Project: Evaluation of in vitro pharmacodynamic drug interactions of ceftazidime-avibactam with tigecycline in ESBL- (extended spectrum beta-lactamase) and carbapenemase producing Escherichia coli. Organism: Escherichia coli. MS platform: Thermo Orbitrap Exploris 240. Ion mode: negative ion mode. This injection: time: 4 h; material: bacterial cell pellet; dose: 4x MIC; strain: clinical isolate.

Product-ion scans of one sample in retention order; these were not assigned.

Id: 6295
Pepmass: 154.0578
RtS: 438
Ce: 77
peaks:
[40.5893 44]
[42.2356 48]
[47.9995 999]
[51.0222 49]
[51.2486 52]
[81.4360 51]
[117.2721 53]
[133.2187 53]

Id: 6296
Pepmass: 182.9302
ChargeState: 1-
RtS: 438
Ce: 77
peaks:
[61.9885 999]
[182.9303 211]

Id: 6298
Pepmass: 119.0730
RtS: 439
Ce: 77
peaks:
[72.0640 10]
[76.9701 16]
[119.0731 999]

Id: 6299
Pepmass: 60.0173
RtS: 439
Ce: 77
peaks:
[60.0173 999]

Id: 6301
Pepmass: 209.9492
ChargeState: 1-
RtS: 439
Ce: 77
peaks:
[61.9885 999]
[209.9495 130]

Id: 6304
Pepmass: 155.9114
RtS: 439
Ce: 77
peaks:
[61.9885 999]
[155.9114 305]

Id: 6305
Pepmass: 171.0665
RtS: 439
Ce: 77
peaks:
[127.0767 999]

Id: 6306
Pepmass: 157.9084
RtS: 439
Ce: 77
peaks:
[61.9885 999]
[157.9085 379]

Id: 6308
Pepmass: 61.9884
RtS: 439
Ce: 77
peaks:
[45.9935 67]
[61.9885 999]

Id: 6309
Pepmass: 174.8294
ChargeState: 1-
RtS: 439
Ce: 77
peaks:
[43.3213 10]
[49.3173 10]
[128.2151 11]
[174.8287 999]

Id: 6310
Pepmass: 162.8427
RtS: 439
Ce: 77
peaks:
[110.0231 9]
[162.8412 999]

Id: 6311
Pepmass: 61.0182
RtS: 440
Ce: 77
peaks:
[61.0182 999]

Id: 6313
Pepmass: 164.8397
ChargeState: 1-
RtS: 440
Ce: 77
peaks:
[40.0846 10]
[61.0436 9]
[129.8711 10]
[164.8389 999]

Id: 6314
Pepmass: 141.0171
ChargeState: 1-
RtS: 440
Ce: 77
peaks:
[59.0139 999]

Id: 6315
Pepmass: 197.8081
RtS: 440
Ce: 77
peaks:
[61.9885 107]
[160.8427 426]
[162.8394 999]
[197.8083 490]

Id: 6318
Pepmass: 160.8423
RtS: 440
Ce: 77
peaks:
[61.9884 40]
[116.9284 19]
[160.8425 999]

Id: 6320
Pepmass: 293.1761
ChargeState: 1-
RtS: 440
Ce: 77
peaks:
[71.0138 83]
[192.1153 90]
[220.1471 573]
[221.1550 999]
[236.1057 594]

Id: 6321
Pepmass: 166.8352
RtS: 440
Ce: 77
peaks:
[50.9260 25]
[76.9704 40]
[148.9732 53]
[166.8358 999]

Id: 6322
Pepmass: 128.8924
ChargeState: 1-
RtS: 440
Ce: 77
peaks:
[128.8924 999]
[128.9324 5]

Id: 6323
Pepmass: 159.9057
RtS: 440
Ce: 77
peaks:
[61.9885 999]
[159.9058 389]

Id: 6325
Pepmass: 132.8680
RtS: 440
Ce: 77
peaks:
[52.0608 21]
[52.9400 18]
[59.0134 19]
[83.0006 17]
[97.9317 23]
[132.8683 999]

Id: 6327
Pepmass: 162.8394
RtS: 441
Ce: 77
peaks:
[162.8412 999]

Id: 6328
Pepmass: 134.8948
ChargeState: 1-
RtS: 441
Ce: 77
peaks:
[99.9261 138]
[134.8949 999]

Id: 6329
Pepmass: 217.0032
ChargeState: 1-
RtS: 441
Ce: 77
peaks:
[59.0139 999]
[174.9926 276]
[217.0043 65]

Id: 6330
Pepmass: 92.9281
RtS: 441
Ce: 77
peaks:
[42.8235 42]
[43.3395 43]
[45.4259 39]
[72.4748 40]
[92.9282 999]

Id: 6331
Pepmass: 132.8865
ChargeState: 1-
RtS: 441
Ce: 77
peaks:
[97.9137 9]
[97.9317 13]
[132.8869 999]

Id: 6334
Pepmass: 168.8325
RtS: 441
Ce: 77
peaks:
[126.9038 24]
[168.8364 999]

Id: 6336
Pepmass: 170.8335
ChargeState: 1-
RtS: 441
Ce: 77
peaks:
[127.0770 21]
[128.9013 8]
[162.1078 7]
[170.8336 999]

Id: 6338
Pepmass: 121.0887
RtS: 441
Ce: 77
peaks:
[43.6219 14]
[47.7465 16]
[73.2075 16]
[121.0887 999]

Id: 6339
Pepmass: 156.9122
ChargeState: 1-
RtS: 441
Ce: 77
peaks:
[59.0139 199]
[61.9885 999]
[156.9121 326]

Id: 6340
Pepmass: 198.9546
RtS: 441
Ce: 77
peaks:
[45.4241 78]
[59.4323 73]
[82.5633 92]
[154.9471 115]
[180.9452 283]
[198.9546 999]

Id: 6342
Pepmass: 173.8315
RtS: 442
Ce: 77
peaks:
[55.0027 239]
[68.1662 233]
[155.9475 412]
[161.2657 229]
[173.8315 999]

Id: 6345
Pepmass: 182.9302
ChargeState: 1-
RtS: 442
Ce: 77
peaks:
[61.9885 999]
[182.9304 319]

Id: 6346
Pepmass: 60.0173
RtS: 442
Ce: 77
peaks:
[59.0139 6]
[60.0173 999]

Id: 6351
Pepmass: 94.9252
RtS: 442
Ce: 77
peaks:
[54.1043 75]
[76.9702 204]
[92.6532 64]
[94.9254 999]

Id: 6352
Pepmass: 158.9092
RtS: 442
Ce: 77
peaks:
[61.9884 999]
[99.9259 127]
[116.9293 152]
[158.9091 396]

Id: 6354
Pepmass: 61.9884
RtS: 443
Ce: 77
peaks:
[45.9935 66]
[61.9885 999]

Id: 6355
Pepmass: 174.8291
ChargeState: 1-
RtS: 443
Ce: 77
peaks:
[76.9705 36]
[94.0464 34]
[98.1315 55]
[156.9444 42]
[174.8285 999]

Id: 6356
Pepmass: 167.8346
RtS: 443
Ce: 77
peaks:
[51.0318 50]
[52.5958 48]
[67.8693 51]
[132.8685 227]
[167.8349 999]

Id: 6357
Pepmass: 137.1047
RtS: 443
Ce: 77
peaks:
[99.9261 173]
[131.9402 36]
[137.1048 999]

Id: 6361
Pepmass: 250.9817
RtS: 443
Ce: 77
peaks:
[60.1672 921]
[75.7232 900]
[95.0556 910]
[110.7049 994]
[178.9852 964]
[183.9881 999]

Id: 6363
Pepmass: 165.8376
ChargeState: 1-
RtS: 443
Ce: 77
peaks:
[42.3555 13]
[43.7305 13]
[48.7846 13]
[73.7040 11]
[79.9577 15]
[117.8733 12]
[155.2684 13]
[165.8377 999]

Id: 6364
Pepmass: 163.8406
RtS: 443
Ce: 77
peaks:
[48.9492 19]
[147.0460 18]
[163.8406 999]

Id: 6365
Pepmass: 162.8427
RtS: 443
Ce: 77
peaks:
[41.3789 12]
[46.3228 12]
[52.7224 13]
[64.6466 11]
[71.1940 13]
[71.2712 13]
[86.1479 11]
[127.8739 13]
[130.7474 12]
[158.3466 11]
[162.8406 999]

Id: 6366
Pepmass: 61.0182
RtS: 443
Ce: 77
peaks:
[61.0182 999]

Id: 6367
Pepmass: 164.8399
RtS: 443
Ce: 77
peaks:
[46.7797 23]
[48.4509 20]
[53.9369 19]
[70.7726 23]
[137.9160 22]
[151.6349 20]
[164.8388 999]

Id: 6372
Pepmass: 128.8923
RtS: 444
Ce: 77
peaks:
[128.8676 5]
[128.8924 999]
[128.9321 6]

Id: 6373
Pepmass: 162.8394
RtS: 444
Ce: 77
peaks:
[40.8638 17]
[49.6763 18]
[57.8722 17]
[72.7925 21]
[94.4374 18]
[113.3464 20]
[162.8407 999]

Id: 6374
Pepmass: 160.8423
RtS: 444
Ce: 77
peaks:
[61.9883 33]
[82.0870 18]
[116.9287 30]
[160.8424 999]

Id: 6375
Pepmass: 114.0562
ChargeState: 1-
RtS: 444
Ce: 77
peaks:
[68.0509 18]
[114.0563 999]

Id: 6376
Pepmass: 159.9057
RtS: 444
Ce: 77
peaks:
[61.9885 999]
[159.9056 326]

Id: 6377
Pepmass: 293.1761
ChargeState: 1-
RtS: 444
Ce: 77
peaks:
[71.0144 45]
[192.1156 94]
[220.1466 527]
[221.1549 999]
[236.1059 500]
[274.8812 95]

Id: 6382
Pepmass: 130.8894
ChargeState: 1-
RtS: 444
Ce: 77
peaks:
[130.8636 6]
[130.8895 999]
[130.9307 6]

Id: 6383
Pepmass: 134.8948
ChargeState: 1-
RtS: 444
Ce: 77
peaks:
[44.9753 10]
[99.9260 94]
[134.8952 999]

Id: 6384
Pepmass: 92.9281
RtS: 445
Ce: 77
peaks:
[40.3062 49]
[46.0061 60]
[87.4914 50]
[92.9281 999]

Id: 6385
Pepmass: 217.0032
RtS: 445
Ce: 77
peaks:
[59.0139 999]
[88.0325 41]
[174.9923 269]
[217.0035 55]

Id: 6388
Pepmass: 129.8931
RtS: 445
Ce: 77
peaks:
[65.9686 28]
[84.9406 29]
[129.8932 999]

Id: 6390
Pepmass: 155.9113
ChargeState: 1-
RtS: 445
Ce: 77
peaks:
[61.9885 999]
[155.9114 484]

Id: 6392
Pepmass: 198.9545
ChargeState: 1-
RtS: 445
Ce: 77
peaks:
[60.0032 35]
[76.9702 50]
[154.9477 41]
[180.9445 194]
[198.9547 999]

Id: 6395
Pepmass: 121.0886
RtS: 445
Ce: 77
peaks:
[40.6263 22]
[41.1296 27]
[73.5351 25]
[114.8892 27]
[121.0887 999]

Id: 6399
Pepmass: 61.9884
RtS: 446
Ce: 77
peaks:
[45.9935 61]
[61.9885 999]

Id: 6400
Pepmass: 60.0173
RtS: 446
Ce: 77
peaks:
[60.0173 999]

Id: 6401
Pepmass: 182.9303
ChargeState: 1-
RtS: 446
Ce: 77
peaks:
[61.9885 999]
[182.9297 205]

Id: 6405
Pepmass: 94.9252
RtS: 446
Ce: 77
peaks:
[50.4744 55]
[76.9705 86]
[81.6008 47]
[94.9253 999]

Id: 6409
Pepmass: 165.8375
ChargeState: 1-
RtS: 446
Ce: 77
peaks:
[165.8377 999]
[166.0551 11]

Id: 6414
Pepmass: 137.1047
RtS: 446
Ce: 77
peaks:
[93.0351 45]
[99.9263 109]
[137.1048 999]

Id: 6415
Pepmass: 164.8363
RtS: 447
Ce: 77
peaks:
[60.8804 24]
[92.1169 28]
[123.9693 22]
[164.8386 999]

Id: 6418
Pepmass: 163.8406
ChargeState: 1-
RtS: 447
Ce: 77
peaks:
[163.8405 999]

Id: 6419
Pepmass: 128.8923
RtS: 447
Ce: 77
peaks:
[128.8924 999]

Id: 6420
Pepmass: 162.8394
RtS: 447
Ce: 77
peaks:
[74.6874 12]
[83.1268 12]
[84.1257 13]
[114.9252 12]
[130.6522 13]
[162.8406 999]

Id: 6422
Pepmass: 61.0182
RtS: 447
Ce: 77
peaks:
[61.0182 999]

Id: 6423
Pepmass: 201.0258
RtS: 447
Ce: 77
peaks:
[59.0139 999]
[157.0368 54]

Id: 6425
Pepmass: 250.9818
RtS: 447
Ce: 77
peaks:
[64.8738 938]
[65.4653 999]
[77.7150 884]
[135.2744 918]
[173.7729 997]
[193.6546 948]

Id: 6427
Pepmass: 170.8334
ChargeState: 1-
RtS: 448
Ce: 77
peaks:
[45.0723 9]
[84.1035 14]
[128.9007 17]
[170.8335 999]
